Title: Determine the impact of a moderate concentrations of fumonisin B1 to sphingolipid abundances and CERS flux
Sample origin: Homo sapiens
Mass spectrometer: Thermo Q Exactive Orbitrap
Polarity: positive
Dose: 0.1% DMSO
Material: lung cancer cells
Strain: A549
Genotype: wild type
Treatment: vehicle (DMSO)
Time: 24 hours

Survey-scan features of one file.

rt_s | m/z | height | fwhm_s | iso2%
743 | 327.078 | 1.5e6 | 5 | -
743 | 1415.007 | 1.4e6 | 4 | 52
743 | 1564.167 | 8.5e5 | 6 | -
743 | 934.369 | 7.6e5 | 6 | -
743 | 1553.786 | 6.8e5 | 3 | -
743 | 1457.112 | 5.7e5 | 4 | -
743 | 846.600 | 4.5e5 | 5 | -
744 | 800.557 | 1.4e6 | 6 | -
744 | 820.587 | 1.1e6 | 6 | -
744 | 793.704 | 1.0e6 | 4 | -
744 | 1586.240 | 1.0e6 | 10 | -
744 | 1457.054 | 7.0e5 | 4 | -
744 | 484.282 | 6.3e5 | 4 | -
744 | 753.644 | 5.9e5 | 4 | -
744 | 796.523 | 5.1e5 | 5 | -
744 | 1511.126 | 4.4e5 | 4 | -
744 | 844.621 | 3.7e5 | 4 | -
744 | 2256.666 | 3.5e5 | 3 | -
744 | 1480.111 | 2.0e6 | 5 | 61
744 | 392.292 | 1.2e6 | 5 | -
744 | 1534.216 | 1.1e6 | 5 | 59
744 | 558.510 | 1.1e6 | 5 | -
744 | 1526.094 | 1.0e6 | 4 | -
744 | 816.588 | 9.9e5 | 6 | -
744 | 1512.136 | 9.5e5 | 7 | -
744 | 1435.067 | 9.0e5 | 5 | 62
744 | 872.771 | 7.9e5 | 24 | -
744 | 1546.263 | 7.7e5 | 3 | -
744 | 1590.184 | 7.6e5 | 9 | 72
744 | 972.803 | 7.5e5 | 15 | -
744 | 861.618 | 7.3e5 | 7 | -
744 | 807.635 | 7.3e5 | 6 | -
744 | 910.631 | 6.3e5 | 6 | -
744 | 1552.167 | 4.7e5 | 9 | 91
744 | 703.575 | 4.6e5 | 25 | -
744 | 313.274 | 2.9e5 | 3 | -
745 | 523.472 | 1.7e6 | 4 | -
745 | 816.691 | 1.4e6 | 6 | -
745 | 1262.058 | 9.8e5 | 4 | -
745 | 1525.179 | 8.7e5 | 3 | -
745 | 361.274 | 7.2e5 | 4 | -
745 | 1483.124 | 6.0e5 | 5 | -
745 | 1546.165 | 5.2e5 | 13 | -
745 | 790.514 | 5.2e5 | 5 | -
745 | 1501.080 | 5.0e5 | 5 | -
745 | 802.575 | 3.7e5 | 5 | -
745 | 563.589 | 6.7e5 | 5 | -
745 | 1550.144 | 4.3e5 | 5 | -
746 | 621.593 | 1.1e6 | 4 | -
746 | 580.594 | 7.9e5 | 5 | -
746 | 624.236 | 6.9e5 | 4 | -
746 | 598.604 | 6.9e5 | 5 | -
746 | 532.440 | 6.6e5 | 5 | -
746 | 808.621 | 3.6e5 | 4 | -
746 | 630.554 | 1.8e6 | 5 | -
746 | 1522.119 | 1.7e6 | 6 | 97
746 | 860.615 | 1.2e6 | 8 | -
746 | 784.622 | 1.2e6 | 6 | -
746 | 515.413 | 5.6e5 | 5 | -
746 | 1520.103 | 5.5e5 | 8 | -
746 | 1473.044 | 5.0e5 | 3 | -
746 | 808.639 | 3.9e5 | 4 | -
746 | 1519.185 | 3.7e5 | 5 | -
746 | 852.639 | 3.6e5 | 5 | -
746 | 928.745 | 3.1e5 | 3 | -
747 | 1451.065 | 1.8e6 | 6 | 49
747 | 1563.154 | 5.6e5 | 6 | -
747 | 1387.221 | 4.3e5 | 3 | -
747 | 1582.216 | 4.0e5 | 3 | -
747 | 1510.169 | 3.8e5 | 9 | -
747 | 1560.233 | 1.1e6 | 6 | -
747 | 794.557 | 7.2e5 | 2 | -
747 | 810.315 | 5.5e5 | 3 | -
747 | 793.554 | 5.1e5 | 4 | -
748 | 1600.224 | 1.4e6 | 5 | -
748 | 892.602 | 4.1e5 | 8 | -
748 | 1650.240 | 3.8e5 | 3 | -
748 | 589.567 | 1.8e6 | 5 | -
748 | 1584.235 | 1.6e6 | 4 | -
748 | 1548.193 | 1.4e6 | 5 | -
748 | 1574.211 | 1.1e6 | 5 | -
748 | 1599.213 | 6.9e5 | 6 | -
748 | 1508.162 | 5.5e5 | 7 | -
748 | 736.613 | 3.4e5 | 4 | -
749 | 1566.185 | 1.8e6 | 5 | 59
749 | 1561.237 | 1.4e6 | 6 | -
749 | 1556.160 | 1.3e6 | 6 | -
749 | 1514.114 | 9.7e5 | 4 | -
749 | 815.664 | 8.7e5 | 6 | -
749 | 1475.124 | 6.0e5 | 8 | -
749 | 1589.227 | 4.7e5 | 7 | -
749 | 1532.159 | 4.6e5 | 6 | -
749 | 800.108 | 4.3e5 | 6 | -
749 | 1608.233 | 4.3e5 | 3 | -
749 | 1454.074 | 3.5e5 | 3 | -
749 | 811.100 | 2.8e5 | 5 | -
749 | 613.556 | 1.3e6 | 5 | -
749 | 1525.137 | 1.3e6 | 8 | 59
749 | 1626.242 | 1.2e6 | 7 | -
749 | 1545.159 | 3.9e5 | 7 | -
